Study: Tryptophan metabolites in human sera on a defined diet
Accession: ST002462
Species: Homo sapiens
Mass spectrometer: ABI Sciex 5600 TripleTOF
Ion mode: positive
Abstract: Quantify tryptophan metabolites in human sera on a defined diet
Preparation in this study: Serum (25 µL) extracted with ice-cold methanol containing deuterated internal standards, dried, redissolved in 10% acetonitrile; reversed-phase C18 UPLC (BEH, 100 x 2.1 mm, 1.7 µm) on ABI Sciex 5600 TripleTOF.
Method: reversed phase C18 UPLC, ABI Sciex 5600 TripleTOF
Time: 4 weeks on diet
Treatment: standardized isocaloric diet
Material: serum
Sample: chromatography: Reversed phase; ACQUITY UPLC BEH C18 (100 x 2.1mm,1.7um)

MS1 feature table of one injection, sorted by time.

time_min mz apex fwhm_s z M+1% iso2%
7.90 209.138 8.3e1 14 - - -
7.94 312.251 5.2e2 9 - - -
7.94 203.073 1.2e2 23 - - -
7.94 100.940 9.2e1 37 - - -
7.94 213.169 7.0e1 11 - - -
7.97 229.165 3.2e2 18 - - -
7.97 133.942 5.3e1 18 - - -
8.01 225.983 3.5e2 9 - - -
8.01 351.343 3.3e2 14 - - -
8.01 199.115 2.9e2 14 - - -
8.01 137.108 2.3e2 37 - - -
8.01 234.114 2.2e2 18 - - -
8.01 191.124 1.6e2 23 - - -
8.05 195.119 7.2e2 16 - - -
8.05 233.104 4.3e2 9 - - -
8.05 375.242 1.1e2 18 - - -
8.05 102.020 6.8e1 41 - - -
8.05 86.103 6.6e1 78 - - -
8.05 272.064 6.5e1 28 - - -
8.05 275.917 4.8e1 18 - - -
8.09 109.110 6.9e2 9 - - -
8.09 278.203 6.6e2 16 - - -
8.09 195.931 5.2e2 32 - - -
8.09 113.972 4.7e2 55 - - -
8.09 400.336 3.9e2 14 - - -
8.09 155.121 3.6e2 21 - - -
8.09 221.137 3.5e2 14 - - -
8.09 236.964 3.4e2 39 - - -
8.09 97.962 2.7e2 23 - - -
8.09 167.932 2.5e2 16 - - -
8.09 140.106 2.5e2 9 - - -
8.09 371.141 2.1e2 18 - - -
8.09 138.991 2.1e2 14 - - -
8.09 149.073 1.9e2 16 - - -
8.09 367.343 1.8e2 11 - - -
8.09 135.092 1.5e2 14 - - -
8.09 349.220 1.4e2 21 - - -
8.09 98.991 1.3e2 34 - - -
8.09 113.070 1.3e2 18 - - -
8.09 99.051 1.3e2 14 - - -
8.09 125.975 1.2e2 9 - - -
8.09 327.116 9.8e1 23 - - -
8.09 155.095 9.2e1 44 - - -
8.09 87.948 8.3e1 34 - - -
8.09 154.138 5.5e1 16 - - -
8.13 405.292 7.0e2 18 1 26 -
8.13 172.150 5.0e2 16 - - -
8.13 72.942 1.9e2 57 - - -
8.13 279.191 1.2e2 18 - - -
8.13 90.954 6.1e1 51 - - -
8.17 145.943 7.0e2 37 - - -
8.17 181.140 6.7e2 7 - - -
8.17 213.133 6.7e2 11 - - -
8.17 149.037 5.7e2 16 - - -
8.17 227.151 5.0e2 21 - - -
8.17 311.180 4.6e2 11 - - -
8.17 143.972 4.2e2 30 - - -
8.17 236.191 3.8e2 39 - - -
8.17 190.952 3.8e2 34 - - -
8.17 99.976 3.6e2 37 - - -
8.17 157.101 3.5e2 7 - - -
8.17 228.152 3.3e2 11 - - -
8.17 110.070 3.3e2 11 - - -
8.17 183.118 2.8e2 32 - - -
8.17 107.094 2.3e2 14 - - -
8.17 81.074 2.2e2 9 - - -
8.17 172.009 2.2e2 11 - - -
8.17 161.027 2.1e2 25 - - -
8.17 209.139 2.0e2 14 - - -
8.17 94.973 1.8e2 44 - - -
8.17 110.018 1.7e2 11 - - -
8.17 225.281 1.7e2 23 - - -
8.17 218.953 1.6e2 14 - - -
8.17 111.090 1.6e2 11 - - -
8.17 183.097 1.5e2 30 - - -
8.17 93.077 1.5e2 25 - - -
8.17 141.082 1.3e2 18 - - -
8.17 111.125 1.3e2 28 - - -
8.17 174.098 1.1e2 16 - - -
8.17 143.094 9.9e1 30 - - -
8.17 79.060 9.8e1 18 - - -
8.17 116.080 8.9e1 14 - - -
8.17 99.956 8.3e1 25 - - -
8.20 177.108 5.5e2 14 - - -
8.20 139.087 9.7e1 21 - - -
8.20 183.156 8.4e1 30 - - -
8.20 68.998 5.8e1 39 - - -
8.24 281.166 4.3e2 14 - - -
8.24 151.126 2.5e2 14 - - -
8.24 133.112 2.4e2 18 - - -
8.24 179.123 1.7e2 18 - - -
8.24 305.189 1.6e2 51 - - -
8.24 161.112 1.4e2 14 - - -
8.24 351.194 1.4e2 14 - - -
8.24 182.980 9.5e1 32 - - -
8.24 142.135 9.4e1 18 - - -
8.24 156.122 8.5e1 23 - - -
8.24 155.017 7.6e1 37 - - -
8.24 384.339 6.7e1 18 - - -
8.24 82.020 5.1e1 23 - - -
8.28 327.215 4.6e2 9 - - -
8.28 167.084 8.0e1 14 - - -
8.32 299.172 3.8e2 18 - - -
8.32 256.217 1.9e2 18 - - -
8.32 355.149 1.6e2 18 - - -
8.32 119.096 1.2e2 32 - - -
8.32 169.102 1.2e2 34 - - -
8.32 353.218 1.1e2 18 - - -
8.32 223.931 9.6e1 18 - - -
8.32 184.903 6.0e1 18 - - -
8.32 217.882 4.7e1 18 - - -
8.36 157.137 6.0e2 9 - - -
8.36 121.111 4.5e2 9 - - -
8.36 53.016 3.4e2 41 - - -
8.36 163.126 2.8e2 9 - - -
8.36 283.184 2.1e2 23 - - -
8.36 131.962 4.7e1 32 - - -
8.36 372.138 4.5e1 18 - - -
8.40 124.975 7.4e2 57 - - -
8.40 122.106 6.1e2 57 - - -
8.40 128.962 5.7e2 9 - - -
8.40 100.964 5.2e2 12 - - -
8.40 126.973 5.1e2 53 - - -
8.40 208.964 5.1e2 16 - - -
8.40 427.338 4.9e2 12 - - -
8.40 203.074 4.9e2 9 - - -
8.40 114.101 4.4e2 12 - - -
8.40 108.090 4.3e2 9 - - -
8.40 84.966 4.1e2 14 - - -
8.40 219.196 4.0e2 12 - - -
8.40 444.369 3.9e2 12 - - -
8.40 153.105 3.8e2 16 - - -
8.40 231.200 3.8e2 12 - - -
8.40 220.135 3.5e2 57 - - -
8.40 253.208 3.3e2 9 - - -
8.40 249.138 3.3e2 12 - - -
8.40 371.355 3.2e2 14 - - -
8.40 104.017 3.1e2 14 - - -
8.40 90.513 3.0e2 12 - - -
8.40 187.078 3.0e2 12 - - -
8.40 309.239 2.9e2 14 - - -
8.40 371.144 2.8e2 12 - - -
8.40 156.979 2.7e2 16 - - -
8.40 239.116 2.7e2 30 - - -
8.40 261.174 2.7e2 14 - - -
8.40 149.107 2.6e2 28 - - -
8.40 241.276 2.6e2 11 - - -
8.40 181.103 2.5e2 14 - - -
8.40 144.077 2.5e2 12 - - -
8.40 220.204 2.3e2 16 - - -
8.40 303.916 2.2e2 12 - - -
8.40 241.132 1.8e2 23 - - -
8.40 122.974 1.7e2 53 - - -
8.40 293.170 1.6e2 32 - - -
8.40 91.512 1.5e2 12 - - -
8.40 107.960 1.3e2 18 - - -
8.40 101.972 1.3e2 55 - - -
8.40 225.982 1.2e2 18 - - -
8.40 116.984 1.1e2 57 - - -
8.40 105.078 1.1e2 34 - - -
8.40 249.215 9.8e1 16 - - -
8.40 133.941 9.6e1 18 - - -
8.40 133.039 7.1e1 28 - - -
8.40 104.079 6.3e1 32 - - -
8.43 391.328 5.7e2 16 - - -
8.43 71.934 2.6e2 41 - - -
8.43 69.998 2.4e2 53 - - -
8.43 309.260 1.9e2 16 - - -
8.43 370.396 7.6e1 18 - - -
8.43 193.103 7.0e1 16 - - -
8.47 111.975 6.1e2 16 - - -
8.47 125.106 5.7e2 9 - - -
8.47 118.132 5.1e2 7 - - -
8.47 186.975 4.9e2 25 - - -
8.47 114.981 4.7e2 14 - - -
8.47 193.140 4.5e2 25 - - -
8.47 140.081 3.9e2 11 - - -
8.47 141.001 3.4e2 14 - - -
8.47 117.969 3.1e2 21 - - -
8.47 413.310 2.9e2 9 - - -
8.47 140.974 2.6e2 7 - - -
8.47 239.262 2.2e2 14 - - -
8.51 80.055 4.0e2 101 - - -
8.51 143.100 1.7e2 21 - - -
8.51 139.088 1.4e2 11 - - -
8.55 299.171 7.5e2 11 - - -
8.55 124.098 7.2e2 18 - - -
8.55 118.096 5.5e2 18 - - -
8.55 279.124 4.8e2 11 - - -
8.55 395.379 4.3e2 16 - - -
8.55 392.334 4.3e2 14 - - -
8.55 158.170 1.8e2 23 - - -
8.59 255.186 2.1e2 25 - - -
8.59 263.155 9.5e1 34 - - -
8.59 175.130 7.9e1 37 - - -
8.66 215.080 5.8e2 12 - - -
8.66 305.103 5.7e2 12 - - -
8.66 153.105 5.3e2 9 - - -
8.66 304.109 2.1e2 12 - - -
8.66 208.002 1.6e2 12 - - -
8.66 323.181 1.0e2 32 - - -
8.66 327.116 9.9e1 32 - - -
8.70 180.006 2.5e2 9 - - -
8.70 209.138 2.0e2 9 - - -
8.70 127.086 5.4e1 23 - - -
8.74 165.143 6.0e2 9 - - -
8.74 147.130 4.7e2 9 - - -
8.74 127.123 3.9e2 9 - - -
8.74 375.278 3.4e2 12 - - -
8.74 95.093 3.3e2 14 - - -
8.74 81.075 2.7e2 14 - - -
8.74 255.148 1.9e2 16 - - -
8.74 218.950 5.4e1 28 - - -
8.78 139.124 5.8e2 7 - - -
8.78 107.094 4.0e2 16 - - -
8.78 169.136 2.9e2 9 - - -
8.78 213.170 2.9e2 9 - - -
8.78 245.060 2.6e2 9 - - -
8.78 121.111 2.5e2 7 - - -
8.78 283.182 2.5e2 14 - - -
8.78 199.193 1.9e2 11 - - -
8.78 142.099 1.8e2 14 - - -
8.78 101.948 9.7e1 39 - - -
8.78 79.060 8.7e1 28 - - -
8.78 112.085 7.2e1 16 - - -
8.78 181.072 6.1e1 25 - - -
8.78 83.945 4.1e1 34 - - -
8.82 97.108 7.6e2 9 - - -
8.82 135.092 2.9e2 18 - - -
8.82 342.133 2.3e2 25 - - -
8.82 79.026 2.1e2 39 - - -
8.82 225.135 1.1e2 39 - - -
8.82 83.055 6.5e1 16 - - -
8.86 181.142 1.2e2 14 - - -
8.86 336.166 1.0e2 44 - - -
8.86 219.124 7.2e1 23 - - -
8.89 203.070 3.0e2 9 - - -
8.89 209.137 2.9e2 32 - - -
8.89 55.011 2.8e2 44 - - -
8.89 237.137 2.0e2 25 - - -
8.89 170.134 1.9e2 28 - - -
8.89 179.123 1.9e2 16 - - -
8.89 197.138 1.7e2 21 - - -
8.89 133.112 1.0e2 25 - - -
8.89 198.167 7.9e1 25 - - -
8.93 71.933 2.2e2 30 - - -
8.93 85.001 7.7e1 115 - - -
8.97 195.932 7.4e2 18 - - -
8.97 419.309 6.0e2 18 - - -
8.97 172.149 5.8e2 21 - - -
8.97 253.167 5.1e2 25 - - -
8.97 369.393 4.3e2 18 - - -
8.97 99.052 2.1e2 11 - - -
8.97 118.133 1.5e2 30 - - -
8.97 169.103 1.4e2 34 - - -
8.97 158.168 1.4e2 21 - - -
8.97 100.083 8.3e1 99 - - -
9.01 89.946 7.7e2 37 - - -
9.01 139.124 3.1e2 16 - - -
9.01 84.965 2.3e2 30 - - -
9.01 158.017 8.1e1 62 - - -
9.05 165.143 6.9e2 11 - - -
9.05 147.130 5.7e2 14 - - -
9.05 240.182 5.1e2 11 - - -
9.05 207.156 3.0e2 11 - - -
9.05 157.137 2.6e2 16 - - -
9.05 121.111 2.6e2 16 - - -
9.05 141.000 2.0e2 16 - - -
9.05 109.074 1.8e2 14 - - -
9.05 85.070 1.7e2 9 - - -
9.05 166.102 1.7e2 11 - - -
9.05 202.127 1.7e2 14 - - -
9.05 123.127 1.4e2 41 - - -
9.05 238.145 1.1e2 16 - - -
9.05 137.144 1.0e2 7 - - -
9.09 86.066 6.6e1 85 - - -
9.12 237.174 2.0e2 14 - - -
9.12 141.104 1.4e2 18 - - -
9.12 153.070 1.1e2 25 - - -
9.12 167.933 9.7e1 30 - - -
9.12 133.942 5.5e1 14 - - -
9.16 158.132 7.8e1 39 - - -
9.16 74.065 6.9e1 175 - - -
9.16 116.081 4.0e1 18 - - -
9.20 215.148 6.5e2 11 - - -
9.20 115.973 6.2e2 25 - - -
9.20 463.340 5.1e2 18 - - -
9.20 238.166 5.0e2 7 - - -
9.20 130.061 4.6e2 11 - - -
9.20 358.300 3.8e2 9 - - -
9.20 157.982 3.8e2 9 - - -
9.20 137.070 3.5e2 9 - - -
9.20 239.116 3.5e2 16 - - -
9.20 108.089 3.4e2 11 - - -
9.20 311.183 3.3e2 14 - - -
9.20 241.278 3.1e2 14 - - -
9.20 143.971 3.0e2 11 - - -
9.20 117.969 3.0e2 9 - - -
9.20 341.133 2.8e2 16 - - -
9.20 97.962 2.5e2 9 - - -
9.20 91.061 2.4e2 30 - - -
9.20 103.963 2.3e2 16 - - -
9.20 129.080 2.3e2 11 - - -
9.20 144.115 1.8e2 18 - - -
9.20 165.106 1.8e2 25 - - -
9.20 234.005 1.7e2 16 - - -
9.20 279.190 1.7e2 76 - - -
9.20 270.308 1.7e2 18 - - -
9.20 104.016 1.5e2 32 - - -
9.20 383.338 1.5e2 44 - - -
9.20 132.014 1.4e2 34 - - -
9.20 193.103 1.4e2 14 - - -
9.20 123.091 1.4e2 39 - - -
9.20 161.113 1.3e2 23 - - -
9.20 151.089 1.2e2 21 - - -
9.20 191.123 1.0e2 16 - - -
9.20 175.993 1.0e2 76 - - -
9.20 135.957 8.8e1 14 - - -
9.20 197.174 7.1e1 14 - - -
9.24 281.167 2.3e2 14 - - -
9.24 156.981 1.7e2 34 - - -
9.24 300.180 1.2e2 18 - - -
9.24 181.140 8.4e1 37 - - -
9.28 339.302 3.1e2 11 - - -
9.28 458.388 2.2e2 16 - - -
9.28 241.169 1.9e2 11 - - -
9.28 267.151 1.6e2 12 - - -
9.28 275.920 1.4e2 23 - - -
9.28 302.172 1.3e2 28 - - -
9.28 134.082 1.2e2 9 - - -
9.28 249.136 1.1e2 28 - - -
9.28 156.118 1.1e2 57 - - -
9.28 123.110 9.4e1 39 - - -
9.28 197.098 8.7e1 16 - - -
9.28 370.396 8.7e1 16 - - -
9.28 128.117 8.3e1 16 - - -
9.28 163.092 7.2e1 37 - - -
9.28 155.017 6.7e1 44 - - -
9.28 233.103 6.5e1 18 - - -
9.28 81.944 5.6e1 23 - - -
9.32 195.157 4.6e2 9 1 10 -
9.32 273.199 3.6e2 9 - - -
9.32 177.144 2.6e2 7 - - -
9.32 255.185 2.1e2 18 - - -
9.32 159.131 2.0e2 9 - - -
9.32 318.262 2.0e2 12 - - -
9.32 213.133 1.3e2 39 - - -
9.32 343.259 1.0e2 18 - - -
9.32 249.213 7.9e1 32 - - -
9.32 284.217 6.5e1 23 - - -
9.32 349.221 4.7e1 18 - - -
9.39 326.195 1.4e2 18 - - -
9.39 171.014 6.8e1 23 - - -
9.43 209.138 7.0e2 9 - - -
9.43 315.212 2.9e2 18 1 25 -
9.55 235.156 1.6e2 32 - - -
9.55 369.231 1.0e2 30 - - -
9.55 327.112 7.6e1 16 - - -
9.55 158.097 7.3e1 28 - - -
9.55 170.131 6.5e1 14 - - -
9.55 177.072 4.8e1 16 - - -
9.62 198.205 4.6e2 9 - - -
9.62 301.234 2.1e2 16 - - -
9.62 199.189 1.6e2 16 - - -
9.62 211.154 1.3e2 25 - - -
9.62 307.188 1.2e2 23 - - -
9.62 141.002 1.1e2 34 - - -
9.62 90.953 6.0e1 23 - - -
9.62 135.957 4.9e1 18 - - -
9.66 145.943 4.9e2 16 - - -
9.66 355.338 4.7e2 11 - - -
9.66 155.121 4.5e2 11 - - -
9.66 305.166 4.3e2 16 - - -
9.66 355.150 4.0e2 11 - - -
9.66 109.110 3.9e2 11 - - -
9.66 111.089 3.8e2 11 - - -
9.66 117.969 3.7e2 11 - - -
9.66 167.086 3.5e2 16 - - -
9.66 187.079 2.9e2 11 - - -
9.66 235.119 2.8e2 18 - - -
9.66 279.123 2.6e2 18 - - -
9.66 268.132 2.6e2 16 - - -
9.66 125.975 2.5e2 16 - - -
9.66 293.170 2.3e2 11 - - -
9.66 169.138 2.2e2 14 - - -
9.66 94.072 2.2e2 23 - - -
9.66 144.079 2.2e2 9 - - -
9.66 61.011 2.1e2 23 - - -
9.66 237.191 2.1e2 18 - - -
9.66 207.159 2.0e2 14 - - -
9.66 172.993 1.8e2 16 - - -
9.66 126.068 1.8e2 11 - - -
9.66 95.092 1.8e2 14 - - -
9.66 234.007 1.7e2 28 - - -
9.66 119.097 1.7e2 16 - - -
9.66 213.169 1.6e2 23 - - -
9.66 269.167 1.5e2 16 - - -
9.66 111.052 1.4e2 21 - - -
9.66 104.016 1.4e2 9 - - -
9.66 101.948 1.4e2 18 - - -
